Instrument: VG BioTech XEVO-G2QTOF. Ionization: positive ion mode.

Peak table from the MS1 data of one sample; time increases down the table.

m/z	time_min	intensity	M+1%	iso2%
349.178	12.20	4.8e2	-	-
381.164	12.20	2.1e2	-	-
189.963	12.20	1.7e2	-	-
379.156	12.20	1.4e2	-	-
171.149	12.20	3.8e2	-	-
236.960	12.20	2.6e2	-	-
153.136	12.21	4.1e2	-	-
352.196	12.21	1.4e2	-	-
336.202	12.21	1.4e2	-	-
184.984	12.21	1.3e2	-	-
526.326	12.22	1.4e2	-	-
363.159	12.23	2.3e2	-	-
100.074	12.23	1.7e2	-	-
187.126	12.24	2.2e2	-	-
279.096	12.24	1.4e2	-	-
565.144	12.27	2.5e2	-	-
231.103	12.27	2.3e2	-	-
399.189	12.27	1.7e2	-	-
86.079	12.27	1.6e2	-	-
240.154	12.27	1.3e2	-	-
122.923	12.27	2.3e2	-	-
289.142	12.28	4.6e2	-	-
367.194	12.28	2.5e2	-	-
365.171	12.28	2.0e2	-	-
275.131	12.28	1.4e2	-	-
142.098	12.28	1.3e2	-	-
102.072	12.28	1.2e2	-	-
526.231	12.29	4.9e2	-	-
234.962	12.29	3.6e2	-	-
136.084	12.29	1.5e2	-	-
171.153	12.30	2.5e2	-	-
381.167	12.30	1.8e2	-	-
111.020	12.31	2.2e2	-	-
100.076	12.31	1.7e2	-	-
607.296	12.31	1.3e2	-	-
129.063	12.31	1.3e2	-	-
507.213	12.31	4.0e2	-	-
354.406	12.31	2.5e2	-	-
235.182	12.31	2.4e2	-	-
354.412	12.32	2.8e2	-	-
240.159	12.32	1.8e2	-	-
397.171	12.32	1.5e2	-	-
245.114	12.33	7.3e2	-	-
527.233	12.33	3.4e2	-	-
202.176	12.33	2.5e2	-	-
289.138	12.34	5.3e2	-	-
347.180	12.34	1.9e2	-	-
251.184	12.34	1.2e2	-	-
225.170	12.35	2.2e2	-	-
526.219	12.36	2.8e2	-	-
338.341	12.36	1.8e2	-	-
233.084	12.36	1.3e2	-	-
335.198	12.37	5.3e2	-	-
136.021	12.37	1.7e2	-	-
349.179	12.40	4.5e2	-	-
353.213	12.40	2.7e2	-	-
191.961	12.40	2.2e2	-	-
235.177	12.40	2.2e2	-	-
112.017	12.40	1.4e2	-	-
565.131	12.40	1.3e2	-	-
153.137	12.41	4.7e2	-	-
541.227	12.41	1.5e2	-	-
143.127	12.41	1.4e2	-	-
152.104	12.42	2.5e2	-	-
569.359	12.42	2.5e2	-	-
565.154	12.42	2.3e2	-	-
158.115	12.42	1.4e2	-	-
275.127	12.42	1.2e2	-	-
559.095	12.43	6.2e2	28	-
536.168	12.43	5.5e2	-	-
236.965	12.43	4.2e2	-	-
235.181	12.43	2.1e2	-	-
570.372	12.43	1.4e2	-	-
560.086	12.43	1.4e2	-	-
226.177	12.43	1.2e2	-	-
558.096	12.44	7.4e2	-	-
121.064	12.44	2.6e2	-	-
189.958	12.44	2.0e2	-	-
129.109	12.44	1.5e2	-	-
543.232	12.44	1.4e2	-	-
363.159	12.45	2.7e2	-	-
365.178	12.45	1.9e2	-	-
207.160	12.45	1.5e2	-	-
102.091	12.45	1.2e2	-	-
536.151	12.46	2.8e2	-	-
347.178	12.46	2.3e2	-	-
365.163	12.46	1.8e2	-	-
202.180	12.47	4.2e2	-	-
557.116	12.47	2.8e2	-	-
566.152	12.47	1.8e2	-	-
507.221	12.47	1.7e2	-	-
538.168	12.47	1.6e2	-	-
231.101	12.48	2.3e2	-	-
138.090	12.48	1.6e2	-	-
381.157	12.48	1.3e2	-	-
129.064	12.48	1.3e2	-	-
254.157	12.49	2.7e2	-	-
231.092	12.49	1.8e2	-	-
381.172	12.49	1.8e2	-	-
383.190	12.49	1.7e2	-	-
